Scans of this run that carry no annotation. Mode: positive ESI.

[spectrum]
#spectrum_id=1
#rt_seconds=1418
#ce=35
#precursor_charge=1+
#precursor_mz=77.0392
                 Mass    relative abundance
===========================================
              77.0393                   100
              51.0238                    97
              50.0159                    35
              53.0394                    12
              61.3805                     9
              52.4604                     9
              61.3018                     9
              61.3284                     9
              52.7550                     8
              57.1551                     8
              72.2642                     8
              52.5304                     8
              56.7912                     7

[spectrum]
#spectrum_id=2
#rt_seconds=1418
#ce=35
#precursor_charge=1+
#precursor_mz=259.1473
                 Mass    relative abundance
===========================================
             219.2597                   100
              71.8958                    38
              72.8915                    37
              69.8810                    31
             144.9273                    31
              99.1310                    30
              65.9983                    29
             141.9400                    28

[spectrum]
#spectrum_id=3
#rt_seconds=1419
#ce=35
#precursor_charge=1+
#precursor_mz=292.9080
                 Mass    relative abundance
===========================================
             128.9537                   100
             292.9073                    22
             226.9366                    11
             288.0577                     9
             224.7853                     3

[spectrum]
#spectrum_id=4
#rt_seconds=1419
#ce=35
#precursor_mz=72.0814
                 Mass    relative abundance
===========================================
              72.0815                   100
              55.0550                    24
              57.0581                     8
              56.0502                     1
              53.0394                     1

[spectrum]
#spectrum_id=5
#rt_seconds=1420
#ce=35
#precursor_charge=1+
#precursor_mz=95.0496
                 Mass    relative abundance
===========================================
              95.0496                   100
              67.0549                     3
              53.0394                     2
              77.0393                     2
              77.9925                     1
              81.0341                     1
              72.0286                     1

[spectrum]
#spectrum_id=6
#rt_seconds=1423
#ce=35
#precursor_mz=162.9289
                 Mass    relative abundance
===========================================
             136.9498                   100
             162.9290                    15
              89.0602                    11
              62.9825                    10
              57.0707                    10
             101.0963                     4
             154.9602                     4
             105.0338                     4
             107.0706                     3
              55.0549                     2

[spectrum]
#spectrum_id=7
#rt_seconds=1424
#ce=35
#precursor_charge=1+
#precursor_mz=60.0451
                 Mass    relative abundance
===========================================
              60.0451                   100
              60.0815                     1

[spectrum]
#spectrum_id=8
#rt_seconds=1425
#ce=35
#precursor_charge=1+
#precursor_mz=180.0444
                 Mass    relative abundance
===========================================
             134.0126                   100
             152.0230                    30
             174.9849                    30
             116.0022                    28
             156.9869                    15
              97.9918                    11
             157.0284                     9
              56.9656                     9
             174.9977                     5
             150.0888                     2
             164.1618                     2
             154.0122                     2
             112.9749                     2

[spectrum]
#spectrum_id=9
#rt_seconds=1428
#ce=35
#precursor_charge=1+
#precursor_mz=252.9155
                 Mass    relative abundance
===========================================
             128.9537                   100
             226.9365                    19
             146.9258                     3

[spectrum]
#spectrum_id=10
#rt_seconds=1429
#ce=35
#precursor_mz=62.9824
                 Mass    relative abundance
===========================================
              62.9825                   100
              50.0418                     1
              51.0172                     1

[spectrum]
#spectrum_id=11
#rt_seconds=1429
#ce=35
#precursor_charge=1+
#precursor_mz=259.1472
                 Mass    relative abundance
===========================================
             225.1677                   100
             157.8122                    64
             148.9173                    63
             165.0703                    59
              75.8959                    57
              50.9415                    52

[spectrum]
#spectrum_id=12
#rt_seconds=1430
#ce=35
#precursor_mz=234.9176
                 Mass    relative abundance
===========================================
             128.9536                   100

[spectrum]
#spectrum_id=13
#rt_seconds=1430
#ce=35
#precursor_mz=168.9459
                 Mass    relative abundance
===========================================
             128.9536                   100

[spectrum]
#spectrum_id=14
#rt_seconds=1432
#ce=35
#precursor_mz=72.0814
                 Mass    relative abundance
===========================================
              72.0815                   100
              55.0550                    24
              57.0581                     8
              56.0503                     1
              53.0394                     1

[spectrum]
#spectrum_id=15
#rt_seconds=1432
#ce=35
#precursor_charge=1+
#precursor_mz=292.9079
                 Mass    relative abundance
===========================================
             128.9536                   100
             292.9080                    22
             226.9364                    10

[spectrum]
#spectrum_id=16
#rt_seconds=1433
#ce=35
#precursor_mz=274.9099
                 Mass    relative abundance
===========================================
             128.9536                   100
             274.9101                     7
             234.9177                     5

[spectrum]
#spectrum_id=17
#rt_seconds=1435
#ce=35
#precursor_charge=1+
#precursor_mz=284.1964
                 Mass    relative abundance
===========================================
             239.1389                   100
             108.0768                    96
             174.9458                    91
             188.8274                    91

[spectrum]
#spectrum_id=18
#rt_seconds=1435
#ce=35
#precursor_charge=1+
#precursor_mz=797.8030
                 Mass    relative abundance
===========================================
             128.9537                   100
             144.9275                     7
             486.2621                     5
             367.0682                     5
             425.9862                     5
             587.1235                     5
             129.9296                     4
             324.9627                     4

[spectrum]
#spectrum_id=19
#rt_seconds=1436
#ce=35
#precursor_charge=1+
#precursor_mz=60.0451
                 Mass    relative abundance
===========================================
              60.0451                   100
              60.0815                     1

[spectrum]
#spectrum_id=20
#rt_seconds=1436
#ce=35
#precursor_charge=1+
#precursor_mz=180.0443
                 Mass    relative abundance
===========================================
             134.0126                   100
             116.0022                    38
             152.0231                    23
              97.9919                    12
              56.9656                    11
             157.0286                     7
             174.9851                     6
             136.9499                     4
              71.9812                     4
             120.0809                     4
              72.0378                     3
              69.0336                     3
             164.1685                     3
              69.0748                     3
              61.9049                     3
              60.8954                     3

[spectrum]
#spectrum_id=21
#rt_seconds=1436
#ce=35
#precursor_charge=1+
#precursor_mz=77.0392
                 Mass    relative abundance
===========================================
              77.0393                   100
              51.0237                    86
              50.0159                    26
              53.0393                    19
              69.3445                     7
              72.3089                     7
              67.0546                     6
              69.2794                     6
              54.7168                     6
              63.8699                     6
              64.6780                     5
              52.7252                     5
              74.4115                     5

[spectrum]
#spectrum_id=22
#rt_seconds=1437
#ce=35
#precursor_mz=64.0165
                 Mass    relative abundance
===========================================
              59.1879                   100
              50.5982                    99
              56.6111                    93
              53.0110                    89
              51.1284                    88

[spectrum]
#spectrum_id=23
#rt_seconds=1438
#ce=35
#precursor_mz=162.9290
                 Mass    relative abundance
===========================================
             136.9499                   100
             162.9290                    16
              62.9825                     8
              89.0603                     7
              57.0706                     6
             154.9605                     4
             105.0339                     3
             101.0965                     3
             107.0706                     2

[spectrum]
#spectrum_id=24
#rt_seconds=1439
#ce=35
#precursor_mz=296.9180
                 Mass    relative abundance
===========================================
             128.9537                   100
             234.9179                    25
             252.9287                     6

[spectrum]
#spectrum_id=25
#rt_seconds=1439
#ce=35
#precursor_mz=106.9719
                 Mass    relative abundance
===========================================
              91.0548                   100
              72.0898                    77
              97.9907                    73
              79.0547                    72
              94.0910                    70
              77.0129                    68

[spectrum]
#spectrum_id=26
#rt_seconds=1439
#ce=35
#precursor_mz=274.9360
                 Mass    relative abundance
===========================================
             128.9536                   100
             234.9178                     5

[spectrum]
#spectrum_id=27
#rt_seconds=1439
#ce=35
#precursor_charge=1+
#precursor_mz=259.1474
                 Mass    relative abundance
===========================================
              70.0441                   100
              73.0579                    91
             177.8459                    75
             246.2219                    74
              57.9455                    71

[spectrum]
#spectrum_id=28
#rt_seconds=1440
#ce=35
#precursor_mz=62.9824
                 Mass    relative abundance
===========================================
              62.9825                   100
              59.0526                     2
              56.7504                     1

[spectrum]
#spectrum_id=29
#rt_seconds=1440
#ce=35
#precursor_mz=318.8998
                 Mass    relative abundance
===========================================
             128.9536                   100
             274.9101                    26
             234.9176                     5
             215.1900                     3

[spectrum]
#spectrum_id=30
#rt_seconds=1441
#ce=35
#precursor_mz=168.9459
                 Mass    relative abundance
===========================================
             128.9537                   100

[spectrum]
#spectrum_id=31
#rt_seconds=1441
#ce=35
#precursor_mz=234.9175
                 Mass    relative abundance
===========================================
             128.9537                   100

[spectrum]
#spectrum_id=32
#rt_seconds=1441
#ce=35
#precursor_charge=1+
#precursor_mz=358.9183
                 Mass    relative abundance
===========================================
             128.9536                   100
             340.8817                    12
             234.9179                     4

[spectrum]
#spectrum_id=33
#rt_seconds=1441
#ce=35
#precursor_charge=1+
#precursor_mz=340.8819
                 Mass    relative abundance
===========================================
             128.9536                   100
             340.8819                    12
             234.9177                     7
             252.9283                     2

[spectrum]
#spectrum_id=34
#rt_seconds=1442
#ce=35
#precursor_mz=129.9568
                 Mass    relative abundance
===========================================
             129.9571                   100
              62.9825                    16

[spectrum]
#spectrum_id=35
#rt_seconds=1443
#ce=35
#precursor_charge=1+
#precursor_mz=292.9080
                 Mass    relative abundance
===========================================
             128.9536                   100
             292.9080                    19
             226.9364                     8

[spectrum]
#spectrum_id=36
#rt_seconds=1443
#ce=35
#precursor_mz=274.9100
                 Mass    relative abundance
===========================================
             128.9536                   100
             274.9101                     7
             234.9177                     5

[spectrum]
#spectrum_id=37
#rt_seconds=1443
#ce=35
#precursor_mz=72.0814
                 Mass    relative abundance
===========================================
              72.0815                   100
              55.0550                    23
              57.0581                     8
              56.0503                     1

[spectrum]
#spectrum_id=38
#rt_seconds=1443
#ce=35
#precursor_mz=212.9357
                 Mass    relative abundance
===========================================
             128.9537                   100
              88.0763                     3
             168.9462                     2
              62.9825                     2

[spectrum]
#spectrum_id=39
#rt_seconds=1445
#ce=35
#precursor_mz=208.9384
                 Mass    relative abundance
===========================================
             128.9536                   100

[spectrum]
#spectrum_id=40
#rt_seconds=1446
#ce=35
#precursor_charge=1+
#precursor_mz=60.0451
                 Mass    relative abundance
===========================================
              60.0451                   100

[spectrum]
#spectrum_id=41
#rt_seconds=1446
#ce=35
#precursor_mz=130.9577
                 Mass    relative abundance
===========================================
             130.9579                   100
              62.9825                    15
              87.0921                     1

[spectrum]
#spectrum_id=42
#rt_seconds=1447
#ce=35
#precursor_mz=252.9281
                 Mass    relative abundance
===========================================
             128.9536                   100
             234.9179                     7
             214.0098                     4
             226.9365                     2

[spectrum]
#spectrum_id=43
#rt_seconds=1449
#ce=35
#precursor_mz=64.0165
                 Mass    relative abundance
===========================================
              51.1204                   100

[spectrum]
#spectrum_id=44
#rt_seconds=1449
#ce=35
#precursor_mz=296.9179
                 Mass    relative abundance
===========================================
             128.9537                   100
             234.9178                    22
             252.9285                     3

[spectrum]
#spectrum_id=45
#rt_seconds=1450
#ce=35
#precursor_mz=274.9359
                 Mass    relative abundance
===========================================
             128.9536                   100
             234.9178                     5

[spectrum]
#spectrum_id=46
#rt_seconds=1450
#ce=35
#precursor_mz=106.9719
                 Mass    relative abundance
===========================================
              67.0660                   100
              94.8680                    93
              83.1006                    79
              72.9462                    77

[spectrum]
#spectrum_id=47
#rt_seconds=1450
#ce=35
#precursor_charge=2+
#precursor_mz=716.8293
                 Mass    relative abundance
===========================================
             486.8386                   100
             128.9536                    70
             446.8461                    43
             499.8284                    16
             888.7141                    11
             870.7031                    10
             340.8820                     8
             504.8496                     5
             464.8572                     4
             358.8926                     2

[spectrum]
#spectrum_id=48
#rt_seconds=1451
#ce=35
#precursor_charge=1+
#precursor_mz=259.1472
                 Mass    relative abundance
===========================================
             226.7780                   100
             126.8513                    95
             243.1135                    90
             166.8354                    81
             103.0765                    74

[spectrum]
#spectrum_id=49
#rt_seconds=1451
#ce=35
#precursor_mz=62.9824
                 Mass    relative abundance
===========================================
              62.9825                   100
              58.4352                     1

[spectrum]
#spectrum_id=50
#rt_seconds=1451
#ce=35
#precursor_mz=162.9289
                 Mass    relative abundance
===========================================
             136.9499                   100
             162.9291                    15
              89.0603                    10
              62.9825                     8
              57.0707                     7
             101.0966                     4
             154.9605                     4
             105.0340                     3
             107.0708                     3
              55.0550                     3

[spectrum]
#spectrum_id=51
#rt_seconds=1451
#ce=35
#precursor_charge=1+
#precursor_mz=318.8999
                 Mass    relative abundance
===========================================
             128.9536                   100
             274.9102                    30
             234.9178                     6

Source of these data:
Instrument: Q Exactive
Material: marine particulate matter on filter
Method: HILIC positive mode DDA
Time: 24 hours
Latitude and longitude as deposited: 48.15 N, 123.01 W
Dose: 90 nM
Setting: Puget Sound seawater, 8 m depth, summer
Treatment: 13C7,15N-labelled homarine
Study: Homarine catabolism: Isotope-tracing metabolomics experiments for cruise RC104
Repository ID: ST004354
